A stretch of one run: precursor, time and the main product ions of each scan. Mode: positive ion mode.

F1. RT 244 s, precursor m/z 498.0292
m/z 110.0710, intensity 81 / m/z 112.0879, intensity 18 / m/z 115.0484, intensity 18 / m/z 120.0799, intensity 88 / m/z 129.1010, intensity 100 / m/z 136.0860, intensity 34 / m/z 137.0785, intensity 18 / m/z 157.0589, intensity 26 / m/z 166.0582, intensity 20 / m/z 169.1314, intensity 20 / m/z 178.1305, intensity 28 / m/z 181.1062, intensity 27 / m/z 186.1219, intensity 20 / m/z 197.1278, intensity 27 / m/z 201.1219, intensity 25 / m/z 209.1034, intensity 42 / m/z 234.1253, intensity 18 / m/z 251.1517, intensity 25 / m/z 253.1650, intensity 18 / m/z 260.1967, intensity 26 / m/z 283.1741, intensity 23 / m/z 366.1833, intensity 18

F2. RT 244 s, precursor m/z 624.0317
m/z 393.9702, intensity 3 / m/z 475.9923, intensity 3 / m/z 477.9888, intensity 5 / m/z 540.0047, intensity 11 / m/z 558.0154, intensity 4 / m/z 622.0286, intensity 100

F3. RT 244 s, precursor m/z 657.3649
m/z 102.0582, intensity 5 / m/z 110.0697, intensity 6 / m/z 120.0798, intensity 5 / m/z 129.1011, intensity 9 / m/z 130.0677, intensity 3 / m/z 155.0727, intensity 3 / m/z 157.0554, intensity 3 / m/z 199.1064, intensity 4 / m/z 202.7590, intensity 3 / m/z 212.1027, intensity 3 / m/z 223.1055, intensity 3 / m/z 225.1260, intensity 3 / m/z 238.1232, intensity 3 / m/z 270.1550, intensity 3 / m/z 311.2070, intensity 3 / m/z 325.2157, intensity 3 / m/z 407.1358, intensity 3 / m/z 419.7700, intensity 3 / m/z 439.7666, intensity 3 / m/z 507.2711, intensity 4 / m/z 548.2774, intensity 3 / m/z 657.3648, intensity 100

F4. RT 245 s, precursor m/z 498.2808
m/z 110.0689, intensity 100 / m/z 120.0795, intensity 77 / m/z 129.1009, intensity 39 / m/z 136.0769, intensity 50 / m/z 155.0782, intensity 24 / m/z 157.0590, intensity 23 / m/z 169.1315, intensity 25 / m/z 176.0751, intensity 28 / m/z 179.1146, intensity 26 / m/z 181.1043, intensity 35 / m/z 183.1135, intensity 24 / m/z 186.1348, intensity 24 / m/z 197.1025, intensity 27 / m/z 197.1293, intensity 23 / m/z 211.1109, intensity 24 / m/z 223.1519, intensity 22 / m/z 226.1510, intensity 29 / m/z 234.1237, intensity 23 / m/z 251.1086, intensity 24 / m/z 251.1493, intensity 31 / m/z 266.1625, intensity 24 / m/z 373.1779, intensity 28

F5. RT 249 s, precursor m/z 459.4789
m/z 110.0707, intensity 100 / m/z 119.0482, intensity 7 / m/z 120.0800, intensity 42 / m/z 129.1017, intensity 15 / m/z 130.0860, intensity 16 / m/z 136.0748, intensity 68 / m/z 137.0787, intensity 14 / m/z 162.1012, intensity 14 / m/z 166.0590, intensity 20 / m/z 174.0909, intensity 8 / m/z 192.1017, intensity 8 / m/z 200.1016, intensity 8 / m/z 201.1218, intensity 9 / m/z 207.1227, intensity 15 / m/z 235.1177, intensity 24 / m/z 237.1229, intensity 48 / m/z 246.1804, intensity 9 / m/z 257.1391, intensity 9 / m/z 282.1195, intensity 8 / m/z 283.1444, intensity 10 / m/z 285.1352, intensity 9 / m/z 400.1606, intensity 12

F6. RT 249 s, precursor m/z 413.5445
m/z 110.0706, intensity 92 / m/z 120.0795, intensity 100 / m/z 129.1013, intensity 100 / m/z 130.0866, intensity 28 / m/z 136.0749, intensity 71 / m/z 138.0646, intensity 24 / m/z 166.0605, intensity 30 / m/z 171.1125, intensity 26 / m/z 175.1080, intensity 17 / m/z 199.1051, intensity 19 / m/z 207.1228, intensity 31 / m/z 212.1385, intensity 17 / m/z 230.1476, intensity 16 / m/z 235.1188, intensity 69 / m/z 237.1222, intensity 33 / m/z 257.1388, intensity 20 / m/z 265.1159, intensity 16 / m/z 285.1323, intensity 16 / m/z 303.1435, intensity 86 / m/z 304.1491, intensity 20 / m/z 382.1888, intensity 20 / m/z 400.1972, intensity 28

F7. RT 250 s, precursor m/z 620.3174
m/z 141.1008, intensity 7 / m/z 169.0973, intensity 5 / m/z 237.1213, intensity 8 / m/z 289.9414, intensity 6 / m/z 291.9383, intensity 6 / m/z 303.1451, intensity 5 / m/z 329.9559, intensity 6 / m/z 331.9529, intensity 15 / m/z 351.9582, intensity 11 / m/z 353.9536, intensity 9 / m/z 393.9694, intensity 23 / m/z 395.9653, intensity 7 / m/z 400.1933, intensity 5 / m/z 413.9771, intensity 20 / m/z 415.9711, intensity 14 / m/z 455.9856, intensity 25 / m/z 457.9806, intensity 7 / m/z 475.9929, intensity 22 / m/z 477.9884, intensity 34 / m/z 540.0057, intensity 100 / m/z 541.0107, intensity 8 / m/z 558.0159, intensity 34

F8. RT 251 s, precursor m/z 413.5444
m/z 110.0700, intensity 100 / m/z 120.0799, intensity 51 / m/z 129.1010, intensity 77 / m/z 130.0856, intensity 39 / m/z 136.0740, intensity 54 / m/z 138.0659, intensity 26 / m/z 156.0734, intensity 15 / m/z 162.1012, intensity 25 / m/z 166.0592, intensity 27 / m/z 171.1117, intensity 16 / m/z 175.1065, intensity 29 / m/z 202.1205, intensity 16 / m/z 207.1234, intensity 36 / m/z 212.1384, intensity 23 / m/z 230.1524, intensity 16 / m/z 235.1175, intensity 93 / m/z 237.1221, intensity 22 / m/z 238.1233, intensity 23 / m/z 285.1286, intensity 20 / m/z 303.1464, intensity 58 / m/z 304.1490, intensity 20 / m/z 400.1962, intensity 23

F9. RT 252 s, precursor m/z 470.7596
m/z 103.0523, intensity 12 / m/z 110.0734, intensity 9 / m/z 120.0811, intensity 100 / m/z 121.0815, intensity 10 / m/z 129.1014, intensity 21 / m/z 130.0888, intensity 9 / m/z 147.1119, intensity 13 / m/z 171.1125, intensity 8 / m/z 175.1054, intensity 7 / m/z 181.0964, intensity 7 / m/z 185.0902, intensity 9 / m/z 199.1067, intensity 9 / m/z 201.1222, intensity 6 / m/z 207.1120, intensity 17 / m/z 233.1646, intensity 29 / m/z 245.1316, intensity 6 / m/z 248.1599, intensity 23 / m/z 282.1453, intensity 10 / m/z 349.2094, intensity 12 / m/z 359.1912, intensity 10 / m/z 446.2574, intensity 17 / m/z 447.2630, intensity 6

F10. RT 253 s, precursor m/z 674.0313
m/z 110.0698, intensity 56 / m/z 111.0717, intensity 31 / m/z 115.0847, intensity 22 / m/z 120.0788, intensity 100 / m/z 129.1024, intensity 38 / m/z 131.0819, intensity 69 / m/z 132.0812, intensity 28 / m/z 152.0550, intensity 25 / m/z 157.1353, intensity 25 / m/z 159.0749, intensity 31 / m/z 166.0607, intensity 20 / m/z 166.0842, intensity 36 / m/z 175.0925, intensity 23 / m/z 197.1266, intensity 21 / m/z 207.1083, intensity 23 / m/z 209.1031, intensity 27 / m/z 213.0795, intensity 22 / m/z 263.1057, intensity 21 / m/z 298.1364, intensity 27 / m/z 309.1557, intensity 21 / m/z 324.1270, intensity 30 / m/z 398.2075, intensity 24

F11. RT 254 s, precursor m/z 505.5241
m/z 110.0710, intensity 100 / m/z 112.0890, intensity 13 / m/z 120.0798, intensity 95 / m/z 121.0834, intensity 14 / m/z 129.1004, intensity 17 / m/z 131.0801, intensity 57 / m/z 136.0775, intensity 15 / m/z 159.0766, intensity 54 / m/z 166.0609, intensity 19 / m/z 166.0863, intensity 27 / m/z 175.0851, intensity 19 / m/z 181.1091, intensity 14 / m/z 200.0682, intensity 16 / m/z 209.1049, intensity 23 / m/z 219.1503, intensity 13 / m/z 223.1522, intensity 14 / m/z 226.1527, intensity 13 / m/z 251.1495, intensity 14 / m/z 266.1581, intensity 24 / m/z 366.1793, intensity 15 / m/z 425.2190, intensity 14 / m/z 484.2879, intensity 24

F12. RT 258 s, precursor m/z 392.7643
m/z 112.0890, intensity 24 / m/z 115.0889, intensity 12 / m/z 132.1046, intensity 13 / m/z 138.1299, intensity 34 / m/z 156.1410, intensity 19 / m/z 157.1125, intensity 26 / m/z 169.1010, intensity 21 / m/z 183.1534, intensity 26 / m/z 205.1361, intensity 28 / m/z 210.1632, intensity 12 / m/z 211.1503, intensity 13 / m/z 225.1763, intensity 100 / m/z 226.1201, intensity 12 / m/z 226.1794, intensity 16 / m/z 242.2021, intensity 31 / m/z 253.1720, intensity 39 / m/z 270.1994, intensity 34 / m/z 355.2890, intensity 27 / m/z 365.1961, intensity 23 / m/z 383.2069, intensity 43 / m/z 383.2841, intensity 19 / m/z 384.2130, intensity 13

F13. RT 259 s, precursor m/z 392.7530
m/z 110.0712, intensity 15 / m/z 112.0847, intensity 31 / m/z 138.1257, intensity 54 / m/z 139.1304, intensity 13 / m/z 156.0033, intensity 12 / m/z 156.1352, intensity 57 / m/z 157.1056, intensity 29 / m/z 157.1385, intensity 16 / m/z 169.0956, intensity 13 / m/z 183.1452, intensity 13 / m/z 205.1286, intensity 49 / m/z 225.1688, intensity 37 / m/z 228.0632, intensity 25 / m/z 238.0590, intensity 12 / m/z 242.1925, intensity 15 / m/z 253.0797, intensity 12 / m/z 255.0756, intensity 35 / m/z 264.0756, intensity 17 / m/z 282.0858, intensity 31 / m/z 365.1870, intensity 31 / m/z 383.1954, intensity 100 / m/z 384.2003, intensity 49

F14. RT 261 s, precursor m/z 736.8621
m/z 102.0527, intensity 30 / m/z 115.0479, intensity 21 / m/z 129.0994, intensity 36 / m/z 132.0985, intensity 54 / m/z 157.1297, intensity 25 / m/z 159.0896, intensity 51 / m/z 186.1203, intensity 40 / m/z 187.0679, intensity 48 / m/z 201.0826, intensity 26 / m/z 203.1357, intensity 100 / m/z 214.1157, intensity 30 / m/z 244.0884, intensity 73 / m/z 315.1245, intensity 49 / m/z 315.1629, intensity 20 / m/z 343.1527, intensity 21 / m/z 355.1713, intensity 27 / m/z 372.1958, intensity 21 / m/z 458.1765, intensity 21 / m/z 465.2184, intensity 22 / m/z 471.2638, intensity 37 / m/z 636.3015, intensity 22 / m/z 736.8655, intensity 34

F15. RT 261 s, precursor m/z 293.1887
m/z 96.9976, intensity 9 / m/z 114.0911, intensity 7 / m/z 115.9561, intensity 9 / m/z 129.0177, intensity 10 / m/z 138.1250, intensity 12 / m/z 153.0540, intensity 13 / m/z 156.1344, intensity 10 / m/z 157.0490, intensity 23 / m/z 158.0466, intensity 9 / m/z 172.0674, intensity 10 / m/z 175.0623, intensity 20 / m/z 184.1175, intensity 9 / m/z 189.0764, intensity 17 / m/z 193.1180, intensity 20 / m/z 194.0815, intensity 46 / m/z 202.1219, intensity 10 / m/z 207.0861, intensity 10 / m/z 212.0927, intensity 82 / m/z 213.0946, intensity 15 / m/z 230.1024, intensity 100 / m/z 231.1061, intensity 23 / m/z 248.1142, intensity 44

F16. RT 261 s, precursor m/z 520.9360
m/z 110.0701, intensity 61 / m/z 120.0778, intensity 62 / m/z 129.1006, intensity 14 / m/z 141.0997, intensity 26 / m/z 156.1429, intensity 11 / m/z 159.0901, intensity 12 / m/z 166.0576, intensity 24 / m/z 169.0948, intensity 24 / m/z 170.0985, intensity 12 / m/z 181.1062, intensity 34 / m/z 190.0980, intensity 12 / m/z 192.0737, intensity 14 / m/z 193.0779, intensity 12 / m/z 203.1120, intensity 13 / m/z 209.0996, intensity 100 / m/z 210.1057, intensity 20 / m/z 219.1368, intensity 15 / m/z 223.1531, intensity 12 / m/z 248.1112, intensity 11 / m/z 322.1830, intensity 60 / m/z 376.1955, intensity 11 / m/z 477.2673, intensity 15

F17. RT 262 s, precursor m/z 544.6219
m/z 110.0707, intensity 62 / m/z 120.0800, intensity 48 / m/z 141.1018, intensity 8 / m/z 169.0961, intensity 20 / m/z 181.1066, intensity 21 / m/z 209.1030, intensity 26 / m/z 223.1537, intensity 13 / m/z 237.1338, intensity 9 / m/z 251.1488, intensity 10 / m/z 262.1295, intensity 16 / m/z 280.1397, intensity 100 / m/z 281.1428, intensity 13 / m/z 298.1402, intensity 11 / m/z 308.1687, intensity 14 / m/z 336.1637, intensity 13 / m/z 348.1966, intensity 8 / m/z 365.2279, intensity 12 / m/z 377.2258, intensity 11 / m/z 393.2229, intensity 39 / m/z 405.2238, intensity 14 / m/z 427.2268, intensity 19 / m/z 476.2606, intensity 10

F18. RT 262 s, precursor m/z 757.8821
m/z 110.0713, intensity 25 / m/z 111.0800, intensity 21 / m/z 120.0798, intensity 100 / m/z 126.0544, intensity 16 / m/z 129.1011, intensity 77 / m/z 136.0740, intensity 15 / m/z 187.1100, intensity 19 / m/z 200.1394, intensity 15 / m/z 204.1309, intensity 59 / m/z 205.1338, intensity 14 / m/z 207.1135, intensity 19 / m/z 209.1034, intensity 30 / m/z 217.0929, intensity 19 / m/z 226.1182, intensity 19 / m/z 248.1408, intensity 15 / m/z 363.1624, intensity 18 / m/z 448.2228, intensity 20 / m/z 519.2983, intensity 21 / m/z 607.3092, intensity 14 / m/z 622.0190, intensity 14 / m/z 694.3511, intensity 17 / m/z 757.8782, intensity 16

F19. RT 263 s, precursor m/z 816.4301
m/z 110.0703, intensity 30 / m/z 138.0651, intensity 6 / m/z 169.0975, intensity 7 / m/z 209.1021, intensity 11 / m/z 223.1531, intensity 8 / m/z 251.1494, intensity 7 / m/z 262.1286, intensity 10 / m/z 280.1396, intensity 100 / m/z 281.1420, intensity 16 / m/z 298.1376, intensity 5 / m/z 365.2276, intensity 14 / m/z 393.2228, intensity 46 / m/z 394.2268, intensity 5 / m/z 427.2283, intensity 18 / m/z 445.2065, intensity 5 / m/z 476.2594, intensity 4 / m/z 546.2540, intensity 7 / m/z 671.8437, intensity 5 / m/z 694.3840, intensity 13 / m/z 707.3716, intensity 5 / m/z 707.8659, intensity 5 / m/z 816.4283, intensity 12

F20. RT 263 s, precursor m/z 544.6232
m/z 110.0708, intensity 80 / m/z 120.0803, intensity 55 / m/z 141.1017, intensity 9 / m/z 169.0963, intensity 27 / m/z 181.1075, intensity 16 / m/z 209.1020, intensity 34 / m/z 223.1551, intensity 12 / m/z 237.1339, intensity 10 / m/z 251.1495, intensity 9 / m/z 262.1299, intensity 18 / m/z 280.1400, intensity 100 / m/z 281.1431, intensity 15 / m/z 298.1381, intensity 8 / m/z 308.1717, intensity 13 / m/z 336.1652, intensity 8 / m/z 347.6990, intensity 8 / m/z 365.2272, intensity 10 / m/z 377.2298, intensity 10 / m/z 393.2237, intensity 34 / m/z 405.2229, intensity 12 / m/z 427.2280, intensity 16 / m/z 476.2585, intensity 9

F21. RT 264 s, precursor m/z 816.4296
m/z 110.0707, intensity 23 / m/z 138.0652, intensity 6 / m/z 169.0987, intensity 5 / m/z 209.1029, intensity 16 / m/z 223.1549, intensity 9 / m/z 251.1480, intensity 8 / m/z 252.1478, intensity 6 / m/z 262.1306, intensity 7 / m/z 280.1405, intensity 100 / m/z 281.1422, intensity 14 / m/z 298.1389, intensity 5 / m/z 365.2275, intensity 16 / m/z 393.2240, intensity 31 / m/z 394.2274, intensity 6 / m/z 417.2097, intensity 5 / m/z 427.2327, intensity 11 / m/z 528.2358, intensity 6 / m/z 546.2518, intensity 7 / m/z 694.3844, intensity 6 / m/z 707.3714, intensity 5 / m/z 813.4019, intensity 5 / m/z 816.4233, intensity 15

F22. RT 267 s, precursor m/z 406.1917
m/z 107.0483, intensity 12 / m/z 110.0707, intensity 73 / m/z 120.0787, intensity 26 / m/z 136.0745, intensity 100 / m/z 137.0791, intensity 11 / m/z 138.0674, intensity 15 / m/z 156.0765, intensity 17 / m/z 162.1029, intensity 13 / m/z 166.0613, intensity 46 / m/z 174.0918, intensity 22 / m/z 192.1004, intensity 31 / m/z 193.0962, intensity 12 / m/z 207.1217, intensity 20 / m/z 235.1191, intensity 55 / m/z 237.1228, intensity 67 / m/z 238.1289, intensity 15 / m/z 257.1382, intensity 13 / m/z 285.1358, intensity 12 / m/z 303.1435, intensity 50 / m/z 304.1460, intensity 14 / m/z 382.1928, intensity 18 / m/z 400.2000, intensity 20

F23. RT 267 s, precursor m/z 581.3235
m/z 110.0704, intensity 33 / m/z 113.0717, intensity 16 / m/z 120.0836, intensity 26 / m/z 129.1004, intensity 23 / m/z 136.0734, intensity 57 / m/z 141.1060, intensity 20 / m/z 155.0788, intensity 23 / m/z 162.0898, intensity 19 / m/z 166.0603, intensity 18 / m/z 185.1634, intensity 100 / m/z 201.1192, intensity 19 / m/z 212.0999, intensity 15 / m/z 213.1613, intensity 52 / m/z 214.1647, intensity 16 / m/z 226.1554, intensity 25 / m/z 235.1393, intensity 16 / m/z 239.1229, intensity 20 / m/z 284.1328, intensity 32 / m/z 312.2395, intensity 16 / m/z 349.1523, intensity 17 / m/z 403.2588, intensity 19 / m/z 431.1846, intensity 16

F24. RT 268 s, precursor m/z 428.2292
m/z 120.0805, intensity 15 / m/z 129.0993, intensity 13 / m/z 132.0863, intensity 13 / m/z 141.0682, intensity 14 / m/z 143.1154, intensity 13 / m/z 161.0648, intensity 13 / m/z 162.0240, intensity 14 / m/z 174.0317, intensity 13 / m/z 174.0737, intensity 13 / m/z 184.1470, intensity 13 / m/z 190.1537, intensity 14 / m/z 200.0842, intensity 14 / m/z 233.1545, intensity 18 / m/z 240.1144, intensity 15 / m/z 265.1504, intensity 13 / m/z 281.7311, intensity 14 / m/z 289.8833, intensity 15 / m/z 339.1411, intensity 14 / m/z 341.2345, intensity 21 / m/z 381.2271, intensity 14 / m/z 409.7552, intensity 14 / m/z 428.2302, intensity 100

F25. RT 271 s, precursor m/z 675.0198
m/z 110.0710, intensity 72 / m/z 120.0819, intensity 31 / m/z 129.1002, intensity 100 / m/z 130.1049, intensity 19 / m/z 141.1025, intensity 23 / m/z 169.0940, intensity 63 / m/z 183.1486, intensity 15 / m/z 209.1041, intensity 23 / m/z 213.0862, intensity 25 / m/z 226.1549, intensity 27 / m/z 235.1324, intensity 15 / m/z 237.1355, intensity 15 / m/z 244.1238, intensity 15 / m/z 251.1488, intensity 29 / m/z 262.1258, intensity 46 / m/z 280.1395, intensity 99 / m/z 285.1243, intensity 20 / m/z 294.1837, intensity 16 / m/z 298.1415, intensity 27 / m/z 393.2242, intensity 33 / m/z 409.2172, intensity 21 / m/z 476.2545, intensity 18

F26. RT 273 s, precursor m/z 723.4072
m/z 129.1020, intensity 49 / m/z 136.0751, intensity 82 / m/z 143.0806, intensity 37 / m/z 185.1304, intensity 63 / m/z 186.0856, intensity 100 / m/z 228.1303, intensity 42 / m/z 257.1276, intensity 57 / m/z 292.1277, intensity 85 / m/z 306.1425, intensity 45 / m/z 325.1856, intensity 46 / m/z 327.2019, intensity 38 / m/z 342.1722, intensity 37 / m/z 413.2104, intensity 54 / m/z 430.7451, intensity 39 / m/z 434.1986, intensity 34 / m/z 445.2459, intensity 44 / m/z 494.7889, intensity 37 / m/z 529.8010, intensity 43 / m/z 586.8252, intensity 37 / m/z 622.3416, intensity 42 / m/z 622.8401, intensity 47 / m/z 661.3604, intensity 38

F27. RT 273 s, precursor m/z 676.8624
m/z 110.0709, intensity 92 / m/z 120.0822, intensity 37 / m/z 129.1028, intensity 30 / m/z 141.1021, intensity 46 / m/z 169.0966, intensity 100 / m/z 181.1081, intensity 30 / m/z 183.1486, intensity 52 / m/z 209.1040, intensity 44 / m/z 211.1431, intensity 46 / m/z 280.1393, intensity 24 / m/z 282.1800, intensity 35 / m/z 298.1378, intensity 65 / m/z 299.1439, intensity 26 / m/z 411.2216, intensity 28 / m/z 427.2301, intensity 43 / m/z 475.7474, intensity 26 / m/z 476.2530, intensity 29 / m/z 532.2772, intensity 25 / m/z 546.2529, intensity 29 / m/z 620.3168, intensity 46 / m/z 620.8199, intensity 26 / m/z 676.8655, intensity 35

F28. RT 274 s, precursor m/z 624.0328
m/z 477.9885, intensity 5 / m/z 540.0047, intensity 12 / m/z 558.0159, intensity 3 / m/z 622.0287, intensity 100

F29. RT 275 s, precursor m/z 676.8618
m/z 110.0705, intensity 79 / m/z 111.0758, intensity 36 / m/z 120.0797, intensity 46 / m/z 129.1013, intensity 49 / m/z 136.0751, intensity 33 / m/z 141.1021, intensity 69 / m/z 169.0956, intensity 100 / m/z 181.1045, intensity 37 / m/z 183.1468, intensity 65 / m/z 187.1071, intensity 35 / m/z 199.1068, intensity 35 / m/z 209.1011, intensity 45 / m/z 211.1422, intensity 53 / m/z 270.1445, intensity 41 / m/z 298.1415, intensity 85 / m/z 328.1643, intensity 34 / m/z 411.2284, intensity 39 / m/z 427.2282, intensity 58 / m/z 532.2768, intensity 39 / m/z 558.2849, intensity 38 / m/z 611.3203, intensity 37 / m/z 676.8583, intensity 43

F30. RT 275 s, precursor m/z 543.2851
m/z 110.0695, intensity 42 / m/z 120.0800, intensity 100 / m/z 127.0457, intensity 10 / m/z 129.1002, intensity 41 / m/z 136.0749, intensity 21 / m/z 143.1166, intensity 14 / m/z 171.1116, intensity 50 / m/z 187.1087, intensity 10 / m/z 191.1178, intensity 13 / m/z 200.1365, intensity 14 / m/z 203.0642, intensity 16 / m/z 207.1134, intensity 15 / m/z 209.1047, intensity 20 / m/z 213.0871, intensity 17 / m/z 217.0968, intensity 11 / m/z 223.1542, intensity 17 / m/z 242.1516, intensity 14 / m/z 260.0908, intensity 24 / m/z 322.1871, intensity 12 / m/z 343.1650, intensity 11 / m/z 360.1512, intensity 11 / m/z 480.2169, intensity 11

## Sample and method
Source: Homo sapiens
Acquired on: maXis
Study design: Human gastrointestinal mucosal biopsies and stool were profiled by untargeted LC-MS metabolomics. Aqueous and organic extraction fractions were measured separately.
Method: aqueous extract, maXis
Material: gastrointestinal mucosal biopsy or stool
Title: Human dataset
MassIVE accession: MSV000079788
